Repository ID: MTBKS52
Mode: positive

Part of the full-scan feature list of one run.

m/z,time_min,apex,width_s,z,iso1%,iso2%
135.118,7.59,5.4e1,4,-,-,-
596.306,7.59,5.1e1,3,-,-,-
686.459,7.59,4.2e1,4,-,-,-
259.207,7.59,4.1e1,4,1,20,-
389.161,7.59,3.9e1,3,-,-,-
313.244,7.59,3.8e1,4,-,-,-
151.112,7.59,3.7e1,3,-,-,-
705.447,7.59,2.3e1,4,-,-,-
711.402,7.59,1.8e1,4,-,-,-
133.103,7.60,6.5e1,4,-,-,-
348.278,7.60,5.6e1,3,-,-,-
699.433,7.60,5.2e1,3,-,-,-
257.230,7.60,5.0e1,4,-,-,-
1100.570,7.60,4.3e1,4,-,-,-
179.144,7.60,3.6e1,3,-,-,-
1047.659,7.60,3.4e1,3,-,-,-
710.407,7.60,3.3e1,3,-,-,-
521.309,7.60,3.3e1,3,-,-,-
736.385,7.60,3.2e1,3,-,-,-
883.488,7.60,3.0e1,4,-,-,-
589.447,7.60,3.0e1,3,-,-,-
482.312,7.60,2.5e1,5,-,-,-
107.088,7.60,2.3e1,4,-,-,-
241.199,7.60,2.1e1,5,-,-,-
125.097,7.60,1.9e1,4,-,-,-
768.320,7.60,1.8e1,3,-,-,-
851.545,7.61,6.5e1,4,1,67,28
1097.572,7.61,5.5e1,5,-,-,-
167.144,7.61,5.0e1,5,-,-,-
362.296,7.61,5.0e1,3,-,-,-
257.226,7.61,4.6e1,3,-,-,-
253.078,7.61,1.7e1,4,-,-,-
147.119,7.62,2.4e1,4,-,-,-
612.299,7.64,3.6e1,5,-,-,-
141.964,7.64,4.5e1,6,-,-,-
186.960,7.64,3.0e1,3,-,-,-
128.950,7.65,4.1e1,7,-,-,-
598.319,7.68,4.9e1,2,-,-,-
600.315,7.68,2.2e1,3,-,-,-
467.270,7.69,4.5e1,3,1,45,-
536.148,7.69,3.3e1,4,-,-,-
489.236,7.69,2.4e1,3,-,-,-
137.098,7.69,2.3e1,3,-,-,-
504.215,7.70,4.4e1,5,-,-,-
488.240,7.70,3.5e1,3,-,-,-
718.372,7.70,2.6e1,4,-,-,-
268.078,7.70,2.6e1,5,-,-,-
762.311,7.70,2.3e1,3,-,-,-
109.103,7.70,2.1e1,4,-,-,-
309.101,7.70,1.8e1,5,-,-,-
480.239,7.70,7.3e1,4,1,50,-
135.117,7.70,7.2e1,4,-,-,-
749.308,7.70,7.0e1,4,-,-,-
105.071,7.70,5.4e1,4,-,-,-
107.085,7.70,3.4e1,5,-,-,-
310.094,7.70,3.2e1,6,-,-,-
111.082,7.70,2.4e1,2,-,-,-
121.100,7.71,5.3e1,4,-,-,-
123.080,7.71,2.7e1,5,-,-,-
169.978,7.79,1.9e1,7,-,-,-
111.982,7.81,2.2e1,9,-,-,-
141.962,7.84,4.1e1,25,-,-,-
139.990,7.84,1.8e1,11,-,-,-
112.958,7.86,1.7e1,9,-,-,-
141.958,7.92,3.0e1,4,-,-,-
524.262,7.92,1.8e1,3,-,-,-
602.346,7.92,3.8e1,4,-,-,-
680.267,7.92,3.8e1,4,-,-,-
684.266,7.92,2.5e1,3,-,-,-
505.279,7.95,5.7e1,4,-,-,-
302.263,7.95,4.3e1,5,-,-,-
609.313,7.95,2.9e1,3,1,17,-
641.251,7.95,2.8e1,4,-,-,-
111.985,7.95,2.3e1,14,-,-,-
513.287,7.96,5.0e1,4,1,51,-
569.324,7.96,2.8e1,3,-,-,-
487.281,7.96,2.8e1,3,-,-,-
605.296,7.96,2.3e1,4,-,-,-
275.204,7.96,2.2e1,4,-,-,-
566.309,7.96,2.1e1,5,-,-,-
469.277,7.96,1.7e1,3,-,-,-
547.293,7.97,3.5e1,5,-,-,-
115.965,8.00,1.9e1,11,-,-,-
467.284,8.03,1.9e1,4,-,-,-
186.960,8.03,4.1e1,30,-,-,-
130.968,8.06,5.6e1,109,-,-,-
549.309,8.06,4.1e1,3,-,-,-
115.967,8.12,1.9e1,10,-,-,-
141.958,8.13,3.5e1,6,-,-,-
139.994,8.14,1.8e1,5,-,-,-
149.024,8.14,3.9e1,3,-,-,-
112.959,8.22,1.8e1,14,-,-,-
111.985,8.33,2.2e1,13,-,-,-
154.991,8.33,1.8e1,10,-,-,-
145.936,8.37,1.8e1,3,-,-,-
139.992,8.39,2.3e1,9,-,-,-
100.508,8.39,1.6e1,11,-,-,-
353.226,8.41,4.7e1,5,-,-,-
113.965,8.41,6.6e1,133,-,-,-
353.234,8.41,4.3e1,5,-,-,-
115.965,8.41,2.6e1,14,-,-,-
366.149,8.41,2.1e1,5,-,-,-
154.989,8.46,2.0e1,5,-,-,-
130.969,8.47,5.3e1,9,-,-,-
111.986,8.49,2.2e1,11,-,-,-
139.988,8.52,1.9e1,9,-,-,-
186.960,8.54,3.7e1,4,-,-,-
111.982,8.55,2.0e1,9,-,-,-
141.960,8.56,3.5e1,19,-,-,-
112.958,8.56,1.8e1,5,-,-,-
387.185,8.61,2.9e1,4,-,-,-
432.234,8.62,2.8e1,4,-,-,-
128.953,8.63,5.8e1,81,-,-,-
139.991,8.63,2.4e1,12,-,-,-
141.963,8.64,4.9e1,12,-,-,-
115.968,8.69,1.7e1,5,-,-,-
169.979,8.71,1.7e1,6,-,-,-
111.983,8.74,2.5e1,8,-,-,-
111.987,8.74,2.5e1,6,-,-,-
115.966,8.74,1.6e1,3,-,-,-
230.251,8.81,2.1e1,4,-,-,-
141.964,8.83,3.9e1,7,-,-,-
112.016,8.87,4.5e1,70,-,-,-
334.237,8.88,2.8e1,4,-,-,-
275.201,8.89,7.5e1,3,-,-,-
333.204,8.89,3.6e1,4,-,-,-
139.990,8.90,2.1e1,4,-,-,-
111.520,8.93,1.7e1,4,-,-,-
141.961,8.95,4.1e1,7,-,-,-
139.987,8.96,2.0e1,3,-,-,-
112.960,8.96,1.6e1,14,-,-,-
110.019,8.98,2.6e1,29,-,-,-
186.960,9.01,4.1e1,8,-,-,-
141.964,9.04,3.4e1,8,-,-,-
241.888,9.04,2.0e1,5,-,-,-
112.015,9.05,4.4e1,13,-,-,-
186.957,9.07,3.4e1,7,-,-,-
366.045,9.09,3.3e1,7,-,-,-
281.103,9.10,7.4e1,4,-,-,-
115.968,9.10,2.5e1,15,-,-,-
321.046,9.10,2.2e1,4,-,-,-
426.134,9.10,2.0e1,5,-,-,-
102.091,9.10,1.8e1,4,-,-,-
487.104,9.11,4.7e1,6,-,-,-
147.066,9.11,3.6e1,5,-,-,-
488.272,9.11,3.5e1,5,-,-,-
724.220,9.11,3.5e1,2,-,-,-
811.317,9.11,2.7e1,3,-,-,-
486.098,9.12,7.5e1,7,-,-,-
488.263,9.12,5.1e1,4,-,-,-
366.038,9.12,3.5e1,4,-,-,-
265.111,9.12,2.3e1,6,-,-,-
263.089,9.12,2.1e1,4,-,-,-
323.040,9.12,2.1e1,3,-,-,-
370.176,9.12,1.9e1,5,-,-,-
119.050,9.12,1.8e1,6,-,-,-
489.105,9.13,2.7e1,3,-,-,-
288.290,9.14,5.6e1,3,-,-,-
115.963,9.16,1.8e1,9,-,-,-
258.244,9.18,3.7e1,4,-,-,-
186.961,9.18,3.7e1,4,-,-,-
241.888,9.21,1.7e1,4,-,-,-
141.961,9.22,3.7e1,3,-,-,-
100.509,9.25,2.1e1,23,-,-,-
111.985,9.25,2.0e1,18,-,-,-
112.016,9.27,4.7e1,15,-,-,-
141.964,9.28,4.3e1,4,-,-,-
110.017,9.28,2.7e1,9,-,-,-
115.966,9.32,2.3e1,2,-,-,-
139.991,9.34,2.3e1,10,-,-,-
186.957,9.35,2.9e1,5,-,-,-
100.508,9.39,2.7e1,22,-,-,-
115.963,9.40,2.2e1,6,-,-,-
241.886,9.41,1.7e1,3,-,-,-
110.019,9.44,2.7e1,9,-,-,-
139.989,9.46,2.5e1,6,-,-,-
111.986,9.46,2.1e1,7,-,-,-
184.987,9.46,2.0e1,6,-,-,-
141.960,9.49,4.5e1,11,-,-,-
186.961,9.61,3.9e1,15,-,-,-
275.200,9.69,2.7e1,6,-,-,-
293.210,9.71,2.3e1,4,-,-,-
184.985,9.71,1.8e1,10,-,-,-
111.983,9.72,1.8e1,12,-,-,-
115.966,9.72,2.4e1,16,-,-,-
139.990,9.73,2.3e1,11,-,-,-
111.520,9.73,1.8e1,16,-,-,-
186.959,9.75,3.6e1,7,-,-,-
110.020,9.75,2.9e1,4,-,-,-
141.961,9.77,4.5e1,12,-,-,-
139.986,9.78,2.1e1,5,-,-,-
154.997,9.79,1.9e1,6,-,-,-
183.082,9.87,5.1e1,6,-,-,-
186.963,9.89,3.9e1,8,-,-,-
130.968,9.91,3.4e1,22,-,-,-
141.960,9.93,4.7e1,20,-,-,-
128.952,9.94,4.6e1,59,-,-,-
139.989,9.94,2.9e1,24,-,-,-
111.523,9.95,1.6e1,7,-,-,-
130.969,9.99,3.1e1,5,-,-,-
115.966,10.00,2.4e1,29,-,-,-
184.985,10.00,2.4e1,7,-,-,-
447.253,10.05,2.5e1,6,-,-,-
437.192,10.06,5.9e1,3,1,31,-
446.258,10.06,5.8e1,6,-,-,-
141.966,10.06,4.2e1,6,-,-,-
446.252,10.07,5.5e1,4,-,-,-
318.302,10.09,6.8e1,6,-,-,-
186.958,10.12,3.5e1,9,-,-,-
337.237,10.16,7.6e1,3,-,-,-
154.991,10.16,1.7e1,13,-,-,-
158.963,10.22,7.5e1,58,-,-,-
186.961,10.22,3.3e1,4,-,-,-
139.988,10.23,3.4e1,6,-,-,-
113.017,10.23,1.7e1,7,-,-,-
337.239,10.25,7.7e1,5,-,-,-
130.965,10.25,3.0e1,5,-,-,-
1032.512,10.25,1.7e1,3,-,-,-
346.294,10.27,3.3e1,6,-,-,-
253.218,10.27,1.7e1,5,-,-,-
360.313,10.27,3.9e1,7,1,23,-
368.143,10.29,5.9e1,5,-,-,-
673.302,10.29,3.4e1,4,-,-,-
677.382,10.30,7.7e1,6,-,-,-
1375.735,10.30,6.1e1,3,-,-,-
733.288,10.30,3.5e1,5,-,-,-
715.335,10.30,3.4e1,2,-,-,-
1043.525,10.30,3.3e1,3,-,-,-
575.260,10.30,2.4e1,4,-,-,-
1406.660,10.30,2.2e1,2,-,-,-
615.310,10.30,2.0e1,4,-,-,-
358.156,10.30,2.0e1,3,-,-,-
285.120,10.30,1.7e1,4,-,-,-
366.145,10.31,7.1e1,8,2,33,-
515.325,10.31,6.2e1,4,-,-,-
569.242,10.31,4.2e1,5,-,-,-
702.353,10.31,3.9e1,8,-,-,-
243.214,10.31,3.8e1,2,-,-,-
571.245,10.31,3.8e1,4,-,-,-
262.222,10.31,2.5e1,4,-,-,-
573.235,10.31,1.7e1,5,-,-,-
143.961,10.33,1.6e1,5,-,-,-
474.249,10.35,3.6e1,2,-,-,-
368.147,10.38,3.1e1,3,-,-,-
115.965,10.38,2.2e1,33,-,-,-
381.263,10.38,2.1e1,4,-,-,-
261.224,10.38,4.9e1,4,-,-,-
705.321,10.39,3.0e1,4,-,-,-
113.965,10.40,4.8e1,49,-,-,-
184.984,10.42,1.7e1,6,-,-,-
111.983,10.42,1.6e1,15,-,-,-
617.244,10.45,2.0e1,7,1,50,-
452.242,10.47,5.3e1,7,-,-,-
240.104,10.47,1.7e1,6,-,-,-
335.257,10.48,5.2e1,3,-,-,-
452.236,10.48,4.2e1,7,-,-,-
412.211,10.48,3.1e1,3,-,-,-
130.968,10.49,3.9e1,18,-,-,-
186.960,10.49,3.7e1,11,-,-,-
139.990,10.49,3.5e1,9,-,-,-
141.960,10.51,3.5e1,7,-,-,-
241.884,10.51,1.7e1,7,-,-,-
186.957,10.53,3.1e1,10,-,-,-
521.274,10.55,3.2e1,5,-,-,-
243.212,10.56,4.2e1,4,-,-,-
293.214,10.56,3.3e1,5,1,31,-
285.124,10.56,1.9e1,4,2,32,-
515.322,10.57,7.6e1,5,1,43,-
659.363,10.57,6.2e1,4,-,-,-
498.309,10.57,2.7e1,3,-,-,-
1044.528,10.57,2.2e1,2,-,-,-
497.312,10.58,7.9e1,6,-,-,-
367.145,10.58,7.5e1,7,2,45,-
704.328,10.58,6.8e1,3,-,-,-
673.304,10.58,4.9e1,4,-,-,-
1375.735,10.58,4.3e1,3,1,86,-
368.143,10.58,3.5e1,8,-,-,-
697.363,10.58,2.3e1,3,-,-,-
309.204,10.59,1.9e1,4,-,-,-
577.268,10.60,2.8e1,3,-,-,-
660.370,10.60,2.1e1,5,-,-,-
269.173,10.60,1.7e1,5,-,-,-
617.267,10.62,3.4e1,7,-,-,-
355.276,10.62,2.3e1,6,-,-,-
143.965,10.64,1.9e1,6,-,-,-
659.375,10.65,2.5e1,4,-,-,-
1152.645,10.65,2.3e1,4,1,57,-
498.267,10.66,2.7e1,5,-,-,-
458.267,10.66,2.5e1,6,-,-,-
432.221,10.66,2.0e1,5,-,-,-
275.206,10.69,1.8e1,4,-,-,-
492.272,10.71,8.0e1,4,-,-,-
540.305,10.71,6.8e1,5,-,-,-
111.521,10.71,2.5e1,19,-,-,-
286.623,10.71,2.1e1,5,-,-,-
412.206,10.71,2.1e1,3,-,-,-
143.960,10.74,1.7e1,9,-,-,-
139.986,10.79,2.9e1,4,-,-,-
130.967,10.82,2.9e1,27,-,-,-
128.953,10.84,3.6e1,40,-,-,-
143.959,10.85,2.2e1,4,-,-,-
184.986,10.85,1.9e1,12,-,-,-
139.989,10.86,3.1e1,17,-,-,-
110.018,10.87,3.1e1,32,-,-,-
111.520,10.87,2.3e1,16,-,-,-
141.962,10.88,4.2e1,11,-,-,-
128.955,10.88,3.0e1,5,-,-,-
333.135,10.94,3.3e1,3,-,-,-
331.134,10.94,3.1e1,3,-,-,-
553.419,10.94,1.9e1,3,-,-,-
351.146,10.95,3.5e1,5,-,-,-
348.146,10.95,2.7e1,7,-,-,-
317.208,10.95,1.9e1,3,-,-,-
577.274,10.98,6.9e1,7,-,-,-
335.262,10.98,1.7e1,5,-,-,-
128.955,11.00,2.4e1,5,-,-,-
595.283,11.01,2.2e1,5,-,-,-
432.892,11.02,1.8e1,6,-,-,-
701.368,11.06,4.3e1,4,1,43,-
696.420,11.06,2.4e1,4,-,-,-
701.379,11.07,4.4e1,8,-,-,-
141.960,11.07,4.0e1,10,-,-,-
775.431,11.07,2.4e1,15,-,-,-
337.281,11.09,1.6e1,4,-,-,-
139.988,11.11,3.3e1,4,-,-,-
302.978,11.12,1.7e1,8,-,-,-
558.163,11.13,6.5e1,8,-,-,-
1031.493,11.13,3.5e1,5,-,-,-
559.172,11.14,5.7e1,6,1,41,98
259.208,11.14,3.1e1,7,-,-,-
1065.423,11.14,2.8e1,4,1,25,-
563.174,11.14,2.0e1,4,-,-,-
533.205,11.14,1.7e1,6,-,-,-
1064.424,11.14,1.7e1,5,-,-,-
467.130,11.15,3.1e1,4,-,-,-
300.978,11.15,2.5e1,3,-,-,-
991.495,11.15,2.4e1,5,-,-,-
186.959,11.15,2.3e1,7,-,-,-
307.189,11.15,2.3e1,4,-,-,-
469.128,11.15,2.9e1,9,-,-,-
281.092,11.15,1.7e1,6,-,-,-
461.188,11.17,2.8e1,6,-,-,-
291.195,11.18,3.6e1,2,-,-,-
494.328,11.19,2.5e1,6,-,-,-
471.149,11.20,2.9e1,4,-,-,-
500.271,11.20,5.2e1,4,-,-,-
955.578,11.20,1.8e1,4,-,-,-
392.189,11.20,1.8e1,4,-,-,-
139.990,11.21,3.3e1,9,-,-,-
534.216,11.22,2.0e1,6,-,-,-
547.291,11.24,3.7e1,4,-,-,-
288.632,11.24,3.1e1,4,2,45,-
453.241,11.24,2.2e1,8,-,-,-
575.261,11.24,1.8e1,4,-,-,-
287.631,11.25,3.5e1,3,2,33,-
240.101,11.25,3.3e1,6,-,-,-
997.626,11.25,3.3e1,4,-,-,-
184.078,11.25,2.5e1,4,-,-,-
620.247,11.25,2.0e1,4,-,-,-
278.625,11.25,1.7e1,3,-,-,-
412.212,11.26,7.5e1,5,-,-,-
548.795,11.26,2.9e1,2,-,-,-
546.785,11.26,2.1e1,3,-,-,-
620.263,11.26,1.9e1,7,-,-,-
338.274,11.28,2.4e1,5,-,-,-
1121.621,11.28,1.6e1,4,-,-,-
141.960,11.30,3.5e1,8,-,-,-
130.965,11.30,1.7e1,9,-,-,-
632.191,11.31,6.9e1,5,-,-,-
596.310,11.31,4.8e1,6,1,40,-
634.201,11.31,4.3e1,5,-,-,-
632.201,11.31,6.0e1,7,-,-,-
622.253,11.31,1.7e1,4,-,-,-
261.224,11.32,8.0e1,4,-,-,-
562.274,11.32,3.4e1,6,-,-,-
545.787,11.32,2.4e1,3,-,-,-
532.344,11.33,6.1e1,3,-,-,-
568.230,11.33,3.8e1,4,-,-,-
511.258,11.33,3.7e1,4,-,-,-
1052.628,11.33,3.4e1,4,-,-,-
1120.598,11.33,1.8e1,4,-,-,-
638.206,11.33,1.8e1,7,-,-,-
498.319,11.34,4.2e1,7,-,-,-
243.213,11.34,2.8e1,3,-,-,-
603.244,11.34,2.2e1,5,-,-,-
186.956,11.34,2.2e1,4,-,-,-
1149.532,11.34,2.0e1,3,-,-,-
158.962,11.35,5.6e1,13,-,-,-
701.373,11.35,4.8e1,4,1,38,-
571.244,11.35,2.2e1,7,-,-,-
269.171,11.35,1.9e1,3,-,-,-
355.283,11.36,3.3e1,6,-,-,-
263.236,11.36,2.1e1,7,-,-,-
544.271,11.37,2.9e1,3,-,-,-
696.411,11.37,2.2e1,5,-,-,-
143.961,11.37,2.0e1,20,-,-,-
482.325,11.38,5.7e1,9,-,-,-
115.964,11.40,1.8e1,5,-,-,-
158.963,11.41,5.5e1,47,-,-,-
130.968,11.44,1.9e1,2,-,-,-
